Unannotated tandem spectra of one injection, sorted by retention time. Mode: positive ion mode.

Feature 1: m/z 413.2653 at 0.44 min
413.2652:875 339.0589:103 321.0488:519 233.0627:141 217.0680:999 191.0209:106 180.0630:553 179.0784:364 177.0068:127 175.0577:122 131.0011:217 112.9903:189 110.9745:135 98.9751:550

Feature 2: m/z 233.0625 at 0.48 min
233.0619:999 215.0394:716 187.0443:192 177.0603:410 175.0279:179 161.0290:637 159.0499:544 149.0117:238 140.9857:204 133.0342:515 131.0013:463 115.0239:279 113.0081:250 98.9749:455

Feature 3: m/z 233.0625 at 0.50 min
233.0620:999 215.0400:838 190.9991:232 187.0450:192 177.0605:384 161.0293:548 159.0501:488 149.0117:268 133.0341:518 131.0011:479 115.0234:286 113.0079:197 101.0028:201 98.9751:391

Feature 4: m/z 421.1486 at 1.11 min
350.0947:169 349.0911:999 331.0805:140 301.0708:133 285.0749:64 283.0596:135 255.0644:63 240.0863:268 222.0753:306 197.0441:54 181.0489:210 179.0338:245 153.0542:361 151.0381:154

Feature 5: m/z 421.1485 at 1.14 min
350.0946:165 349.0914:999 331.0806:160 301.0697:146 285.0742:57 283.0596:137 241.0887:54 240.0862:347 222.0758:419 181.0490:222 179.0335:303 153.0542:385 151.0386:201 135.0436:53

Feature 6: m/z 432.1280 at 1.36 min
429.0753:55 395.0961:68 381.0809:49 254.1030:60 238.0709:106 237.0937:102 236.0912:999 211.0610:70 208.0599:623 194.0435:46 181.0484:76 180.0366:54 179.0336:517 151.0383:156

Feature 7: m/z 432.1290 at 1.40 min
429.0795:37 254.1025:67 238.0708:89 237.0952:130 236.0912:999 223.0938:32 211.0599:104 209.0640:47 208.0602:469 180.0377:33 179.0336:452 151.0384:150 122.0808:31

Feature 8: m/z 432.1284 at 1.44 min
429.0784:33 254.1018:56 238.0708:65 237.0944:133 236.0915:999 211.0591:55 209.0630:54 208.0602:494 180.0368:37 179.0334:425 151.0383:107 122.0809:38

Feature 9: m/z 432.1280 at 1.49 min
429.0778:63 254.1024:51 238.0711:128 237.0951:136 236.0914:999 211.0603:37 209.0631:84 208.0604:439 197.0443:53 194.0435:32 179.0338:410 151.0383:147 122.0808:98

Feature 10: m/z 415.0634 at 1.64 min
415.0626:78 397.0523:70 347.0747:118 323.0401:64 238.0708:334 220.0304:64 219.0262:999 217.1256:65 216.1226:399 197.0444:218 194.0445:190 179.0338:164 151.0386:208 131.1175:146

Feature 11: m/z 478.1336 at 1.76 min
411.0706:40 369.0953:33 359.0749:31 331.0800:38 268.0811:72 212.0632:97 211.0597:999 208.0600:61 180.0372:91 179.0334:969 152.0422:69 151.0386:833

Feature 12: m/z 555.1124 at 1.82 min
376.0741:237 375.0706:999 373.0542:71 359.0752:163 357.0590:105 343.0809:115 329.0648:83 303.0854:69 197.0441:173 196.0318:73 195.0285:868 181.0490:398 179.0335:146 151.0388:73

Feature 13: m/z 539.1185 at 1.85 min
360.0789:210 359.0756:999 344.0840:205 343.0804:986 341.0649:103 331.0803:235 313.0700:176 303.0847:124 285.0756:120 211.0602:91 181.0491:310 180.0410:232 179.0337:217 151.0381:80

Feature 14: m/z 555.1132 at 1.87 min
376.0745:196 375.0706:999 374.0864:266 359.0754:278 357.0595:135 343.0804:96 329.0649:85 197.0441:255 196.0606:97 196.0317:90 195.0286:899 181.0492:492 179.0336:324 151.0385:113

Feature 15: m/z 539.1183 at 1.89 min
360.0789:206 359.0757:999 344.0841:173 343.0809:696 341.0650:74 331.0806:244 313.0702:141 303.0858:77 285.0753:148 257.0804:75 181.0491:344 180.0411:212 179.0333:189 153.0540:57

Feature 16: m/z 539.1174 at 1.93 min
360.0790:180 359.0756:999 357.0595:59 344.0840:82 343.0807:398 341.0648:73 331.0807:222 313.0701:152 303.0855:52 285.0754:128 257.0804:56 181.0489:297 180.0411:198 179.0335:172

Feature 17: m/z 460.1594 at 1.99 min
283.1365:125 282.1332:827 280.0810:75 265.1258:145 264.1223:999 209.0631:82 208.0598:863 196.0599:92 195.0279:73 181.0491:43 180.0373:70 179.0336:745 151.0387:134 122.0804:124

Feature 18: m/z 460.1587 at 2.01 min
283.1363:112 282.1330:884 280.0813:75 265.1263:160 264.1226:999 209.0637:75 208.0599:831 196.0607:78 195.0287:61 181.0495:92 180.0366:66 179.0334:678 151.0385:137 122.0807:147

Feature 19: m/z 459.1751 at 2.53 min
342.0969:50 315.1055:37 314.1017:242 279.1050:83 278.1018:549 251.1104:146 250.1069:999 208.0600:93 196.0600:128 194.0443:66 179.0334:248 151.0381:51

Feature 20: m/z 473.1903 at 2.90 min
314.1013:51 298.1069:70 293.1208:83 292.1174:516 275.0547:31 265.1258:147 264.1226:999 209.0630:41 208.0599:441 196.0597:271 179.0332:186

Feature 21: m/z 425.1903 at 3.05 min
390.0896:125 363.1542:150 358.0631:440 357.0594:280 292.1176:416 265.1258:158 264.1225:999 242.0737:145 241.0703:146 209.0440:121 208.0598:373 196.0599:311 179.0336:282 133.0853:144

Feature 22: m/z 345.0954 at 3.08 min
345.0959:464 299.1100:185 298.1066:999 181.0489:41 179.0334:197 151.0385:221 120.0804:59 105.0695:49 95.0487:31

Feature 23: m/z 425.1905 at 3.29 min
390.0888:298 389.0858:147 359.0654:183 358.0630:999 357.0597:658 330.0680:229 329.0646:205 302.0735:196 301.0698:186 280.0812:322 273.0748:156 252.0863:330 179.0333:237 153.0541:174

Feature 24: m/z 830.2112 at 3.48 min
429.0782:102 397.0522:45 376.0737:182 375.0703:999 357.0598:70 347.0749:37 329.0648:47 319.0804:63 303.0853:220 301.0695:68 288.0623:40 285.0753:172 273.0750:35 257.0803:52

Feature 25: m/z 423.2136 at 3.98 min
292.1174:163 279.1053:77 278.1018:447 265.1259:54 264.1226:377 251.1103:137 250.1071:999 208.0600:201 196.0600:229 194.0443:51 179.0337:318 151.0385:72 117.0907:53

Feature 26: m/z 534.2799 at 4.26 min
406.2041:78 405.2015:192 393.1644:89 323.1383:84 298.1064:121 293.1202:153 292.1174:999 265.1258:121 264.1226:829 222.0763:106 208.0600:555 196.0598:76 179.0330:125 130.0860:772

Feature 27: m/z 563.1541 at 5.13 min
563.1531:999 561.1379:96 561.1010:224 545.1417:140 530.0779:148 529.0752:344 499.1001:89 411.1069:312 395.1126:89 363.0492:178 353.1018:97 349.0700:120 337.0703:216 153.0546:163

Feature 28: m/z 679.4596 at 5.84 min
679.4573:999 677.4431:37 677.1262:12 675.5041:29 675.3327:25 658.4794:27 368.2483:50 367.2437:240 337.2338:43 336.2220:17 335.2184:47 233.1764:14 175.1317:36 117.0912:19

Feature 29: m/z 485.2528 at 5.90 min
485.2529:882 483.2994:170 483.2337:99 481.2878:97 383.2217:202 334.2430:223 333.2385:999 301.2142:128 277.2170:103 181.0488:98 175.0031:352 169.0480:78 133.0870:117 95.0847:79

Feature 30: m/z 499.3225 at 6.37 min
499.3228:999 497.3066:75 497.2480:35 495.3049:28 495.2731:26 350.0737:47 349.0705:250 298.2829:28 280.2710:35 177.1125:27 140.0674:38 95.0854:33

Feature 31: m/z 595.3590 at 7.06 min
394.2940:56 318.2117:187 317.2082:999 301.1404:182

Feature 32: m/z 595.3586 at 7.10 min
595.3637:45 394.2940:114 321.2399:33 319.2219:68 318.2114:174 317.2082:999 301.1407:153 128.0702:38

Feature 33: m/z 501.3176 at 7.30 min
501.3172:999 499.3022:21 349.2703:24 321.2762:20 204.0341:26 203.0309:289 181.0487:13

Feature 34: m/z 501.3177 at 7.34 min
501.3171:999 499.3726:16 499.3020:46 499.2681:9 485.3458:17 359.2057:10 349.2704:45 321.2759:19 204.0345:24 203.0309:279 133.0860:9

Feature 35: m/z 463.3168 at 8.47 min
463.3167:999 461.3011:67 461.2650:229 460.3565:23 460.3018:17 459.3539:100 442.3385:19 316.2339:15 315.2313:56 299.2336:22 187.0355:27 129.9878:9 107.0859:10 95.0854:11

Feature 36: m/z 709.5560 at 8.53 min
380.2843:195 379.2810:836 354.2690:210 353.2655:999

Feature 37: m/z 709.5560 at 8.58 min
380.2844:176 379.2810:802 354.2690:194 353.2654:999

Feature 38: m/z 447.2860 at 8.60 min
447.2859:999 445.2706:13 445.2040:27 444.2777:9 444.2072:97 443.2749:14 443.2037:158 379.2814:8 203.0309:14 142.9381:19

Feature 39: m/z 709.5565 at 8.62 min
707.4683:40 380.2845:215 379.2810:999 354.2687:211 353.2654:985 349.2341:45

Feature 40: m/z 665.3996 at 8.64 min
665.4001:999 663.4419:50 607.3306:45 305.0965:113 304.0909:464 287.0879:55 286.0802:61 259.0932:31 232.0697:20 228.0384:22 190.0552:19 189.0516:192 176.0436:103 138.0282:119

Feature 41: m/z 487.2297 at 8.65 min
487.2296:999 485.3832:12 485.3188:12 484.3827:22 484.3105:16 483.3781:52 483.3405:13 483.3036:45 449.2961:10 448.2889:62 447.2856:247 383.2756:25 209.1137:18 142.9381:128

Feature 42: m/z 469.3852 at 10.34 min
469.3847:999 467.8219:33 467.3204:138 466.8188:412 466.3173:793 465.3324:36

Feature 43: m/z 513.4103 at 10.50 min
513.4108:999 511.3961:8 511.3466:25 510.8453:61 510.3437:120

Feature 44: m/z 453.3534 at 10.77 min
453.3539:999 451.3648:58 451.3174:19 450.3621:304 450.3123:18 449.3592:597 449.1986:21 413.2635:18 120.9871:50

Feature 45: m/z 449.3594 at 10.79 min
449.3587:999 447.3741:15 447.3416:24 447.3257:16 447.2892:106 446.3520:16 445.3420:10 410.2622:21 179.0924:27 174.9369:14 120.9868:55 119.0708:9 117.0547:34 106.9511:11

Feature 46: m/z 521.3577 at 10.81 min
521.3574:999 519.3969:28 519.3633:42 519.3395:63 519.2579:27 518.3726:69 517.8543:36 517.3625:66 316.9807:33 286.9715:49 261.1833:44 256.9608:46 149.0319:27 120.9867:244

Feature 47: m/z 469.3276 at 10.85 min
469.3266:999 467.3694:879 467.3409:72 467.2592:35 466.3709:40 466.3198:47 466.2975:64 465.3672:157 465.2983:105 265.9610:178 197.9755:31 158.9628:137 129.9867:319 120.9863:153

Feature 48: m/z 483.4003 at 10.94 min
483.4009:999 481.3842:43 481.3484:21 481.2900:330 480.3359:19 449.3358:12 445.3475:13 439.3195:14 355.2238:82 325.2133:20 316.9825:15 286.9724:26 283.1740:15 120.9868:53

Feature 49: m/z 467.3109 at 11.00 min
467.3115:999 465.4319:72 465.3682:131 465.2956:229 465.1675:62 464.2843:83 463.3703:97 463.2801:162 265.9615:244 197.9749:86 166.0609:58 158.9628:68 129.9873:372 120.9866:343

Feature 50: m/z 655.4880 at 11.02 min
655.4889:999 653.4726:417 651.5106:22 650.9130:29 645.4480:15 452.9542:14 382.9059:14 319.2207:18 316.9828:28 286.9718:34 256.9619:47 226.9516:18 133.0848:15 120.9866:165

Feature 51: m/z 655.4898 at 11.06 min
655.4891:999 653.5306:20 653.4732:358 652.5230:21 651.5134:60 650.9133:23 620.4099:20 583.4893:27 316.9821:54 286.9727:70 256.9612:59 226.9517:47 133.0844:21 120.9869:328

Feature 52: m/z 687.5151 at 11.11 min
687.5148:999 685.5150:38 685.4337:722

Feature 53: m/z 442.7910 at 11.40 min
417.2798:43 398.2718:31 397.7703:101 397.2686:437 396.7672:999 387.7621:51 201.0060:31 110.9749:49 98.9747:90

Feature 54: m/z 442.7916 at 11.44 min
417.2804:36 398.2716:38 397.7703:118 397.2690:459 396.7671:999 387.7630:48 201.0067:35 110.9749:44 98.9749:107

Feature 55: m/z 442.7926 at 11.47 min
417.2802:42 398.2708:33 397.7702:114 397.2687:446 396.7671:999 387.7621:49 201.0066:31 110.9748:47 98.9748:103

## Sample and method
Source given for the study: culture-fungus
MS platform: maXis
Method: maXis QTOF LC-MS
Material: fungal culture extract on rice medium
Medium: rice
Study: Deep Sea Marine Fungus VLC Fractions
MassIVE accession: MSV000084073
